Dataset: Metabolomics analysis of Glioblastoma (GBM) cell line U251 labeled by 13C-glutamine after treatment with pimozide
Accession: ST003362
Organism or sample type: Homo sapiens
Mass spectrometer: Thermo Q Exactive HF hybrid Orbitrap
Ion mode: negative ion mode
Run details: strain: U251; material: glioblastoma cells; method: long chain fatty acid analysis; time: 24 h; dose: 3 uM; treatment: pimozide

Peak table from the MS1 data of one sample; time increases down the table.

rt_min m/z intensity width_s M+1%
5.99 279.127 1.7e5 3 -
5.99 236.997 5.7e4 3 -
6.00 201.150 1.9e5 6 -
6.00 219.103 1.8e5 9 -
6.00 274.995 8.6e4 126 -
6.00 415.021 7.3e4 2 -
6.00 214.994 6.0e4 2 -
6.00 401.005 8.2e4 103 -
6.00 200.998 5.8e4 2 -
6.00 254.148 1.6e5 9 -
6.00 279.007 7.8e4 219 -
6.00 225.150 7.0e4 13 -
6.00 373.189 5.7e4 2 -
6.00 428.232 1.2e5 5 -
6.01 399.010 5.7e4 1 -
6.01 235.001 7.9e4 25 -
6.02 538.244 1.2e5 3 -
6.02 287.186 8.2e4 7 -
6.03 243.160 1.4e5 7 -
6.03 228.991 7.8e4 284 -
6.03 201.077 7.3e4 17 -
6.03 325.165 6.0e4 2 -
6.03 242.176 5.6e4 2 -
6.04 351.145 7.7e4 22 -
6.04 545.198 6.3e4 6 -
6.06 539.211 1.4e5 35 -
6.07 321.017 8.5e4 239 -
6.07 204.944 7.2e4 186 -
6.07 271.001 6.6e4 39 -
6.07 401.042 6.0e4 5 -
6.07 288.992 5.9e4 166 -
6.08 281.143 1.2e5 3 -
6.08 652.349 6.8e4 2 -
6.08 411.235 7.8e4 3 -
6.08 283.020 5.8e4 29 -
6.09 317.023 5.9e4 4 -
6.11 446.950 7.8e4 3 -
6.11 211.000 6.9e4 278 -
6.11 268.986 5.6e4 131 -
6.12 315.028 6.0e4 7 -
6.12 292.988 6.9e4 73 -
6.13 566.249 1.8e5 28 -
6.14 249.017 5.7e4 71 -
6.14 240.991 7.7e4 127 -
6.14 248.998 5.8e4 12 -
6.14 229.010 6.0e4 149 -
6.17 387.028 1.3e5 41 -
6.18 237.150 2.4e5 9 -
6.19 355.064 1.3e5 3 -
6.19 191.108 2.5e5 8 -
6.19 241.057 6.6e4 5 -
6.20 567.251 6.4e4 16 -
6.20 594.152 8.0e4 17 54
6.21 223.030 1.7e5 6 -
6.21 524.226 2.9e5 36 -
6.21 405.018 1.4e5 134 -
6.21 207.139 6.8e4 7 -
6.21 240.060 1.2e5 6 -
6.21 544.203 1.1e5 18 -
6.21 391.000 1.1e5 237 -
6.22 229.181 8.5e4 7 -
6.23 202.987 1.3e5 215 -
6.23 307.001 1.0e5 247 -
6.26 343.177 8.7e4 10 -
6.26 415.025 6.1e4 2 -
6.26 258.154 1.3e5 6 -
6.27 457.245 2.0e5 6 -
6.27 419.035 7.5e4 159 -
6.27 525.230 6.3e4 7 -
6.27 471.260 2.2e5 6 28
6.27 255.007 6.3e4 125 -
6.28 474.236 7.1e4 5 -
6.28 251.129 6.5e4 9 -
6.28 665.392 6.7e4 5 -
6.29 255.149 1.8e5 8 -
6.29 227.166 2.0e5 10 -
6.29 335.148 1.6e5 8 20
6.30 289.087 2.8e5 10 23
6.30 338.122 1.2e5 8 -
6.30 353.069 9.8e4 7 -
6.30 430.094 6.0e4 8 20
6.30 382.073 2.0e5 8 24
6.30 529.276 6.6e4 4 -
6.30 507.296 3.6e5 7 32
6.30 730.368 2.4e5 8 53
6.30 321.132 2.7e5 8 -
6.30 289.122 5.7e4 4 -
6.31 215.165 5.9e4 6 -
6.32 287.186 7.0e4 9 -
6.33 253.217 7.5e4 44 -
6.34 652.349 6.8e4 17 44
6.35 498.289 2.9e5 2 31
6.35 295.155 1.2e5 9 19
6.35 255.106 1.1e5 6 -
6.35 384.053 5.7e4 7 -
6.35 383.050 2.2e5 9 -
6.35 638.333 6.4e4 16 38
6.36 281.142 6.1e4 3 -
6.37 301.120 7.3e4 3 -
6.37 253.180 1.4e5 4 17
6.37 451.318 7.2e4 6 26
6.37 437.303 8.4e4 6 -
6.37 454.292 6.8e4 6 -
6.38 285.207 1.0e5 10 -
6.38 270.171 8.5e4 7 -
6.39 279.127 1.3e5 3 -
6.40 380.245 5.8e4 6 -
6.43 427.987 6.3e4 3 -
6.44 218.988 9.5e4 9 -
6.49 187.134 3.2e5 6 -
6.50 185.082 1.2e5 10 12
6.50 303.145 2.6e5 9 -
6.52 255.107 3.2e5 3 14
6.52 253.181 1.2e5 5 18
6.52 201.114 1.1e5 10 14
6.52 249.153 5.5e4 23 -
6.53 257.002 2.2e5 8 16
6.54 265.143 9.4e4 5 16
6.56 353.197 7.2e4 9 -
6.58 237.150 1.7e5 8 -
6.60 225.150 1.5e5 12 14
6.60 283.101 1.3e5 3 15
6.61 210.159 6.1e4 4 -
6.62 533.107 8.9e4 4 35
6.64 317.107 6.6e4 4 -
6.65 379.234 6.8e4 3 -
6.66 365.219 5.9e4 3 -
6.72 340.196 6.5e4 3 -
6.72 700.897 5.9e4 3 74
6.74 498.290 1.4e5 3 -
6.74 227.129 9.1e4 7 -
6.75 313.148 8.9e4 3 -
6.77 237.150 2.2e5 8 -
6.77 431.171 1.4e5 7 27
6.78 445.187 2.0e5 8 27
6.80 215.166 1.2e5 5 -
6.80 257.176 8.0e4 5 -
6.82 350.282 6.8e4 9 -
6.82 191.108 1.4e5 10 16
6.82 331.261 9.9e4 8 -
6.82 324.232 9.7e4 8 -
6.84 392.302 2.3e5 8 -
6.85 379.290 5.9e4 8 -
6.85 427.067 6.3e4 5 42
6.86 378.287 2.7e5 8 -
6.86 211.134 2.7e5 7 -
6.86 275.129 6.6e4 7 -
6.86 449.092 3.6e5 5 -
6.86 529.094 1.0e5 4 -
6.87 547.014 7.8e4 5 37
6.87 446.084 1.1e5 4 -
6.87 450.092 8.2e4 5 -
6.87 257.140 6.4e4 7 -
6.88 461.071 2.9e5 5 29
6.88 337.171 1.6e5 7 -
6.88 410.303 1.3e5 3 28
6.88 515.079 1.1e5 5 -
6.88 481.296 2.1e5 3 30
6.88 467.280 1.8e5 3 28
6.89 229.145 1.5e5 7 15
6.89 449.148 5.8e4 3 -
6.89 515.224 7.2e4 3 -
6.90 269.130 1.3e5 3 -
6.90 440.205 9.0e4 3 26
6.91 229.181 6.7e4 5 -
6.92 279.127 8.1e4 4 -
6.93 271.211 8.0e4 4 -
6.94 199.134 1.5e5 8 13
6.94 197.072 6.1e4 6 -
6.97 299.150 5.7e4 9 -
6.97 313.166 1.1e5 7 -
6.98 437.303 1.1e5 5 29
6.98 454.293 9.1e4 5 -
6.98 451.318 8.9e4 5 28
6.98 273.092 1.0e5 8 20
7.02 227.166 1.5e5 25 -
7.04 252.067 2.1e5 9 -
7.05 311.187 1.2e5 6 22
7.05 494.182 1.1e5 9 33
7.06 281.176 8.6e4 13 -
7.07 276.161 6.6e4 5 -
7.09 388.271 1.0e5 5 -
7.10 201.150 9.7e4 6 -
7.10 275.129 1.0e5 7 20
7.11 329.047 5.6e4 4 -
7.12 654.421 2.1e5 3 38
7.14 376.217 1.5e5 3 -
7.14 461.182 6.2e4 5 28
7.15 411.239 1.0e5 6 -
7.16 242.213 9.6e4 3 -
7.16 237.150 8.0e4 7 -
7.16 422.146 6.3e4 6 -
7.17 428.172 3.7e5 7 29
7.17 423.140 8.3e4 6 27
7.17 421.143 2.4e5 6 -
7.17 549.794 1.1e5 3 68
7.17 475.196 8.2e4 6 -
7.17 544.104 7.5e4 7 34
7.18 558.121 8.1e4 7 -
7.18 623.118 7.7e4 4 -
